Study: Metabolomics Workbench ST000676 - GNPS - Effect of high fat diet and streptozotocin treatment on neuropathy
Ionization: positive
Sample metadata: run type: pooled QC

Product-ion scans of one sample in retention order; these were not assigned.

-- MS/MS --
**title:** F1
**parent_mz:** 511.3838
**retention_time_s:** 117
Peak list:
184.0730: 100%
493.3497: 59%
185.0760: 33%
104.1076: 22%
328.2926: 8%
105.1106: 6%
124.9990: 6%
509.7347: 5%
86.0972: 4%
434.2742: 3%
258.1099: 3%
166.0621: 2%
327.2896: 2%

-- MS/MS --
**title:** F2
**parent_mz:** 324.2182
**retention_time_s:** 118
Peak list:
279.1632: 100%
149.0245: 83%
205.0866: 54%
306.2298: 39%
307.2482: 29%
289.1625: 28%
307.2767: 24%
145.1121: 23%
307.1283: 20%
62.0600: 19%
289.2436: 9%
279.1414: 9%
99.0476: 8%
223.1202: 8%
97.0672: 8%
161.1360: 7%
67.0572: 7%
307.1592: 5%

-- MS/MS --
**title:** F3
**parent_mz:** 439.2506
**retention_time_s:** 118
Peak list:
319.1934: 100%
439.2487: 91%
379.2144: 23%
135.0798: 9%
320.2003: 6%
207.0988: 5%
421.2959: 5%
267.2843: 5%
133.0629: 5%
285.3053: 4%
421.3605: 4%
263.1304: 4%
159.1156: 4%
305.1768: 3%
422.3459: 3%
161.1301: 3%
107.0868: 3%
119.0839: 3%
129.0530: 2%
157.0974: 2%
149.0959: 2%
404.3206: 2%
378.0256: 2%
249.1558: 2%
101.0226: 2%
207.1125: 2%
267.2975: 2%
217.1263: 1%

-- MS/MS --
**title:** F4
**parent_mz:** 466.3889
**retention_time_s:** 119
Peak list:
403.3560: 100%
431.3539: 82%
449.3638: 61%
413.3413: 61%
466.3923: 53%
389.3380: 12%
395.3276: 8%
332.1540: 7%
389.3594: 5%
387.3267: 5%
236.1527: 5%
305.2455: 4%
235.1521: 4%
385.3381: 4%
319.2701: 4%
279.2368: 3%
279.2237: 3%
221.1281: 3%
367.3450: 3%
333.2842: 3%
161.1304: 2%
449.2973: 2%
189.1628: 2%
314.1449: 2%
163.1488: 2%
333.2726: 2%
133.0993: 2%
223.1693: 2%

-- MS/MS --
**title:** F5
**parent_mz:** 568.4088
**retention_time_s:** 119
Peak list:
510.3568: 100%
568.4106: 16%
184.0728: 10%
492.3461: 6%
104.1076: 2%

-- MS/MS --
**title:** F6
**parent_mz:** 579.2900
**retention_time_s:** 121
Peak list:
301.1417: 100%
579.2917: 44%
59.0618: 2%
465.1773: 1%
355.2170: 1%
301.0829: 1%
561.4916: 1%
521.3347: 1%

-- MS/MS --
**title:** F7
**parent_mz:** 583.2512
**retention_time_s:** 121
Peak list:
583.2592: 100%
510.3562: 72%
496.3448: 27%
301.1424: 19%
297.1253: 16%
525.3657: 9%
548.4299: 7%
530.4550: 7%
482.3537: 6%
184.0746: 6%
566.4550: 6%
548.4548: 6%
523.2291: 6%
451.2073: 5%
566.4686: 5%
494.4062: 3%
104.1047: 3%
237.1056: 2%
525.2974: 2%
525.3912: 2%
523.3486: 2%
511.3393: 2%
302.1426: 2%
299.1399: 2%
530.4241: 1%
474.2631: 1%
418.3363: 1%

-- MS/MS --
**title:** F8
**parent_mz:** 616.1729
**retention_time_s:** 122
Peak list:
616.1744: 100%
557.1644: 7%
417.2615: 5%
416.2621: 5%
599.4604: 3%
534.3440: 2%
133.0867: 2%
451.2174: 2%
177.1151: 1%
475.2719: 1%
415.2503: 1%
557.2873: 1%
134.0877: 1%
178.1177: 1%
614.2212: 1%
533.3477: 1%
554.3307: 1%
89.0610: 1%
554.3094: 1%
337.2293: 1%
433.3037: 1%
532.3326: 1%

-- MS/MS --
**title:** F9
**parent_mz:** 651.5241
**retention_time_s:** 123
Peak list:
651.5304: 100%
595.2631: 19%
184.0737: 12%
59.0622: 9%
219.1693: 5%
569.2329: 5%
510.3533: 4%
634.3925: 4%
533.3150: 3%
533.3462: 2%
532.3551: 2%
591.3705: 2%
615.1389: 2%
163.1079: 1%
634.4661: 1%
185.0714: 1%
634.3061: 1%
631.3095: 1%
607.1748: 1%
593.4911: 1%
377.0825: 1%
483.1241: 1%
591.3011: 1%
532.3179: 1%
461.3961: 1%
143.1595: 1%
321.0388: 1%
649.3774: 1%

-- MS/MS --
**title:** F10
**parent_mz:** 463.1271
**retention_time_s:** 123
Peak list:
281.0532: 100%
297.0804: 65%
223.0638: 57%
207.0293: 45%
430.0877: 31%
341.0131: 31%
371.0971: 28%
355.0597: 22%
359.2019: 19%
355.0788: 16%
149.0520: 14%
417.3743: 14%
401.1901: 13%
380.9700: 13%
266.9837: 11%
267.0068: 11%
445.1099: 11%
445.1233: 11%
59.0648: 8%
446.1452: 7%
359.1725: 6%
445.3988: 4%
342.0342: 3%

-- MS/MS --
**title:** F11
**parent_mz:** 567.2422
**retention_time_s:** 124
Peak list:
567.2393: 100%
509.3799: 15%
59.0630: 10%
526.2400: 8%
531.4456: 5%
532.4493: 5%
549.4415: 4%
550.4496: 3%
508.3703: 3%
319.1984: 2%
507.2952: 2%
510.3580: 1%
532.4080: 1%
549.4179: 1%
489.3134: 1%
525.2416: 1%
549.3104: 1%
507.3243: 1%
507.3375: 1%
447.2698: 1%
549.4886: 1%
377.3574: 1%
433.1526: 1%
550.2797: 1%
507.2822: 1%
435.3362: 1%
405.3594: 1%
403.2905: 1%

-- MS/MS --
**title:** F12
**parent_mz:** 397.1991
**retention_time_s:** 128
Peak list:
397.2017: 100%
119.0863: 32%
263.1285: 13%
380.3383: 5%
287.1494: 5%
111.0405: 3%
135.0798: 3%
207.1028: 2%
133.0639: 2%
107.0900: 2%
217.1140: 2%
199.1130: 2%
197.1267: 2%
198.1314: 2%
195.1240: 2%
379.3488: 2%
171.1152: 2%
196.1283: 2%
231.0792: 1%
95.0527: 1%
129.0540: 1%
145.1017: 1%
133.0830: 1%
379.3138: 1%
117.0715: 1%
245.1293: 1%

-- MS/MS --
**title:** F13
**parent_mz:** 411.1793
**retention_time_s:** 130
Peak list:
411.1786: 100%
133.0647: 63%
296.1830: 15%
304.6939: 12%
133.0874: 8%
371.2378: 7%
351.2565: 7%
177.1103: 5%
89.0578: 4%
351.2253: 4%
243.0986: 2%
243.1098: 2%
393.1425: 2%
310.1702: 2%
296.1610: 2%
296.2041: 2%
221.1467: 2%
105.0615: 1%

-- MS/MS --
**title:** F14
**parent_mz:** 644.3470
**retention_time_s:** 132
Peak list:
531.2769: 100%
546.3527: 15%
119.0834: 11%
562.3292: 10%
609.4615: 7%
263.1270: 7%
397.2017: 5%
411.1888: 5%
487.2833: 4%
603.2131: 4%
584.2595: 4%
177.0871: 4%
546.3802: 4%
543.4061: 3%
627.3337: 3%
541.2073: 3%
459.2888: 3%
585.3011: 3%
156.1142: 3%
585.3243: 3%
603.2377: 2%
584.3331: 2%
114.0925: 2%
133.0616: 2%
532.2728: 2%
365.1397: 2%
608.3739: 2%
237.1717: 2%

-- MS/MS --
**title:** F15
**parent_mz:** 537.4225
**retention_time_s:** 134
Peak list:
520.4051: 100%
537.4293: 83%
502.3977: 65%
519.4094: 50%
403.2047: 32%
279.2317: 31%
184.0714: 28%
519.3579: 23%
185.0775: 22%
297.2437: 21%
496.2359: 16%
496.2195: 13%
281.2472: 12%
484.3978: 12%
439.1711: 12%
223.1674: 10%
399.3092: 9%
458.1895: 9%
466.4001: 8%
440.1877: 8%
277.2177: 8%
269.1465: 8%
403.3213: 7%
353.3064: 7%
347.2949: 7%
314.2852: 7%
493.1811: 6%
483.3966: 6%

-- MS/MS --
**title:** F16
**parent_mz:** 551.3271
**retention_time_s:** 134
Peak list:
534.2858: 100%
295.1962: 18%
119.0855: 14%
120.0883: 10%
400.2133: 5%
399.2053: 4%
265.1329: 3%
414.1923: 3%
533.2820: 3%
133.0646: 3%
264.1332: 3%
510.2189: 2%
134.0674: 2%
491.2264: 2%
398.2050: 2%
121.0909: 2%
310.1250: 2%
511.1891: 1%
135.0744: 1%
533.4413: 1%
266.1359: 1%
279.1118: 1%
413.1995: 1%
238.1689: 1%
263.1223: 1%
309.1313: 1%

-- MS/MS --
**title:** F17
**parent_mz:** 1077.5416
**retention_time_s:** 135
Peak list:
546.3528: 100%
547.3560: 83%
589.3268: 33%
487.2779: 6%
488.2817: 4%
547.2697: 3%

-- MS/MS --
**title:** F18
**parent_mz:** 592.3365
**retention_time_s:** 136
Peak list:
592.3364: 100%
551.4343: 81%
295.1946: 75%
557.4526: 31%
575.4667: 22%
279.2336: 5%
59.0629: 5%
461.3605: 4%
539.4481: 4%
534.3895: 4%
340.2504: 3%
313.2016: 2%
389.3466: 2%
574.4632: 2%
521.4331: 2%
277.2170: 2%
556.4578: 2%
461.3813: 2%
590.5808: 2%
551.2559: 2%
534.3086: 2%
339.2547: 2%
569.4349: 1%
441.3568: 1%
590.4658: 1%
574.4206: 1%
425.3434: 1%
551.3342: 1%

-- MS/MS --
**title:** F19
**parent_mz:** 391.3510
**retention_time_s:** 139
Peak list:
149.0232: 100%
391.3539: 56%
59.0622: 21%
167.0333: 15%
279.1638: 8%
310.1678: 4%
261.1534: 4%
71.0865: 3%
121.0258: 3%
113.1321: 3%
356.2422: 2%
57.0721: 2%
235.1543: 1%
350.0570: 1%
149.1344: 1%

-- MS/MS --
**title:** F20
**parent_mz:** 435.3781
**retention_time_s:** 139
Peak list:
435.3814: 100%
417.3400: 62%
59.0625: 35%
377.1995: 30%
346.0186: 16%
337.1724: 9%
291.2373: 8%
418.2382: 7%
229.0072: 7%
195.1381: 5%
165.0340: 5%
145.1049: 4%
80.9479: 4%
284.0205: 4%
395.1063: 2%

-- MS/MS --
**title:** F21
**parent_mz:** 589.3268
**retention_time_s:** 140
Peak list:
589.3291: 100%
59.0628: 14%
311.2584: 4%
587.4564: 1%

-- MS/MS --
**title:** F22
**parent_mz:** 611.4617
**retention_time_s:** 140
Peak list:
524.3718: 100%
576.4760: 14%
594.4807: 12%
295.1956: 11%
551.4393: 11%
184.0727: 7%
558.4634: 6%
506.3645: 4%
279.2323: 3%
280.2371: 2%
540.4534: 2%
355.2216: 2%
316.2631: 1%
278.2208: 1%
277.2172: 1%
104.1060: 1%
313.1988: 1%

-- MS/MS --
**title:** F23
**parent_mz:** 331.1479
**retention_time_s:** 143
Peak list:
331.1462: 100%
220.1244: 70%
235.1461: 65%
314.1490: 18%
236.1171: 13%
225.0662: 13%
150.0269: 11%
251.1483: 11%
91.0554: 8%
237.1663: 8%
206.0992: 7%
205.0989: 7%
149.0218: 6%
281.1133: 5%
98.9824: 5%
119.0854: 5%
252.9967: 5%
219.1186: 4%
176.9885: 4%
314.2776: 4%
313.1977: 4%
92.0616: 3%
207.1126: 3%
313.3133: 3%
296.2728: 3%
295.2024: 3%
223.1405: 3%
313.2564: 2%

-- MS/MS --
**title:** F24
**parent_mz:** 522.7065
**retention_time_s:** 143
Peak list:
184.0726: 100%
504.3577: 24%
104.1067: 18%
505.4232: 15%
504.4199: 14%
504.3370: 13%
469.3983: 13%
468.3928: 12%
59.0619: 8%
86.0940: 6%
295.2339: 5%
506.3890: 5%
487.4090: 4%
124.9950: 4%
258.1060: 4%
451.3698: 4%
163.1449: 3%

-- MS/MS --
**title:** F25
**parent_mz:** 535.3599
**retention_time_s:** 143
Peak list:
524.3723: 100%
487.2789: 35%
535.3591: 17%
184.0729: 11%
525.3732: 10%
506.3598: 9%
104.1074: 6%
341.3048: 4%
488.2909: 2%
490.3189: 1%
507.3663: 1%

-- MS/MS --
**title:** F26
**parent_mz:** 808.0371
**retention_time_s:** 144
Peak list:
546.3534: 100%
808.0301: 30%
487.2780: 18%
547.3576: 10%
488.2826: 2%
104.1074: 1%

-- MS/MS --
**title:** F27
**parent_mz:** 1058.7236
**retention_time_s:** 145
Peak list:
1058.7219: 100%
1047.7380: 64%
524.3713: 14%
1048.7422: 12%
546.3528: 11%
525.3804: 3%
487.2843: 2%
627.4821: 2%
547.3579: 2%
562.3160: 1%
538.3975: 1%
1055.8365: 1%
527.3932: 1%
1055.3428: 1%
998.5158: 1%
506.3563: 1%

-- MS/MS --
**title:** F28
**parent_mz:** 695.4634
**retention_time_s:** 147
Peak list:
554.3361: 100%
695.4634: 54%
580.5380: 49%
554.8381: 18%
104.1071: 8%
605.1949: 7%
562.3176: 6%
546.3533: 4%
664.2686: 4%
262.0818: 4%
661.2145: 3%
203.0042: 2%
524.3749: 2%
487.2781: 2%
506.2888: 2%
412.1994: 1%
635.4576: 1%
384.1916: 1%
563.3210: 1%
637.4302: 1%
447.2174: 1%
503.2467: 1%

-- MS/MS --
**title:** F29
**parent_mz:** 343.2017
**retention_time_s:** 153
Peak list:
302.1446: 100%
343.1986: 54%
301.1418: 15%
326.3099: 8%
325.1955: 5%
302.0737: 5%
98.9817: 4%
240.2405: 4%
88.1159: 4%
327.0723: 3%
327.0102: 3%
308.2894: 3%
127.0896: 1%
163.0804: 1%

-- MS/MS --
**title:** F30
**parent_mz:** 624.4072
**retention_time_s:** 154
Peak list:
59.0633: 100%
607.4871: 71%
504.3195: 37%
589.4713: 34%
184.0759: 33%
562.3306: 22%
207.0330: 20%
617.4792: 17%
607.5107: 17%
562.3008: 17%
571.4639: 14%
309.2157: 12%
622.3480: 12%
329.0092: 8%
185.0747: 6%
589.4918: 6%
520.2838: 5%
